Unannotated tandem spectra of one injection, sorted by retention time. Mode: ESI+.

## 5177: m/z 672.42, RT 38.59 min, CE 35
313.32: 37; 331.17: 100; 492.78: 33; 637.03: 8

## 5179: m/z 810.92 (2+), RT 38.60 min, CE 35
666.13: 19; 679.82: 35; 680.60: 31; 681.59: 5; 722.37: 4; 723.07: 10; 736.63: 100; 737.61: 23; 788.14: 16; 793.21: 8; 994.41: 5; 1065.51: 10; 1066.65: 6; 1164.51: 24; 1165.61: 13; 1221.71: 10; 1222.68: 6

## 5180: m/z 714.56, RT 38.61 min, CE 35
534.43: 12; 573.46: 9; 601.56: 5; 696.41: 100; 697.51: 4

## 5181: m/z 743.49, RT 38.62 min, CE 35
311.24: 5; 317.39: 7; 373.57: 6; 571.47: 100; 572.54: 8; 599.55: 7; 600.36: 8; 601.54: 7; 607.32: 10; 629.39: 6; 646.31: 5; 656.96: 4; 692.98: 10; 693.73: 7; 724.07: 4; 725.27: 31

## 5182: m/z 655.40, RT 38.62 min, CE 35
239.30: 24; 313.51: 52; 331.39: 51; 374.54: 49; 435.16: 35; 442.30: 20; 443.40: 48; 455.42: 49; 457.45: 20; 469.73: 17; 483.68: 19; 497.69: 20; 527.25: 17; 530.63: 57; 557.57: 22; 579.46: 24; 593.53: 31; 607.38: 61; 608.49: 100; 609.39: 67; 619.60: 33; 636.66: 72

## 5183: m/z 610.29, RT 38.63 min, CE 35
195.07: 16; 236.18: 9; 365.28: 13; 368.15: 11; 397.23: 100; 398.29: 28; 436.22: 13; 448.26: 98; 449.28: 24; 577.36: 21; 578.36: 6

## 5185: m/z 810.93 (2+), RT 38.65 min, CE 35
308.32: 5; 665.91: 14; 666.65: 12; 680.09: 85; 680.96: 17; 722.62: 28; 723.46: 6; 728.16: 7; 736.38: 96; 737.06: 100; 738.02: 6; 788.08: 28; 789.04: 6; 793.37: 11; 994.57: 6; 995.67: 5; 1065.60: 18; 1164.62: 27; 1165.63: 16; 1166.60: 8; 1221.68: 16; 1222.71: 8

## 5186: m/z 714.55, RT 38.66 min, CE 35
534.37: 15; 573.37: 8; 574.44: 4; 601.55: 5; 696.35: 100

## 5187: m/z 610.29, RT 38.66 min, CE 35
195.19: 18; 236.19: 8; 365.24: 12; 366.28: 6; 368.25: 11; 397.27: 99; 398.30: 25; 436.22: 12; 448.26: 100; 449.29: 24; 577.33: 22; 578.38: 8

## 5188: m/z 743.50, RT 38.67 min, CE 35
261.24: 5; 391.22: 6; 571.49: 100; 572.50: 9; 599.71: 13; 601.56: 13; 607.34: 10; 629.41: 10; 630.62: 7; 656.24: 8; 723.93: 6; 725.20: 16

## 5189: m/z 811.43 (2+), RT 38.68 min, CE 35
666.18: 16; 667.07: 5; 679.86: 34; 680.59: 30; 681.50: 4; 722.38: 9; 723.15: 10; 727.72: 5; 736.69: 100; 737.64: 26; 788.04: 17; 788.88: 6; 793.12: 11; 794.09: 6; 994.58: 4; 1065.50: 8; 1164.62: 17; 1165.55: 12; 1166.65: 5; 1221.66: 8; 1222.70: 5

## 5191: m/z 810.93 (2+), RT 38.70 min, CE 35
308.22: 8; 665.82: 21; 666.64: 24; 679.94: 52; 680.54: 52; 681.57: 6; 722.64: 36; 727.69: 9; 736.37: 95; 737.14: 100; 738.06: 6; 788.18: 25; 788.88: 11; 792.79: 7; 793.59: 16; 994.51: 8; 1065.54: 17; 1066.71: 9; 1164.63: 38; 1165.62: 23; 1221.55: 12; 1222.57: 11

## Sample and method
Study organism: Solanum melongena
Instrument: LTQ-FT (Thermo Fisher Scientific)
Run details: organism: Solanum melongena; tissue: flesh of fruit; cultivar: Senryounigou
Project: Comparison of metabolites among eggplant fruit tissues
Repository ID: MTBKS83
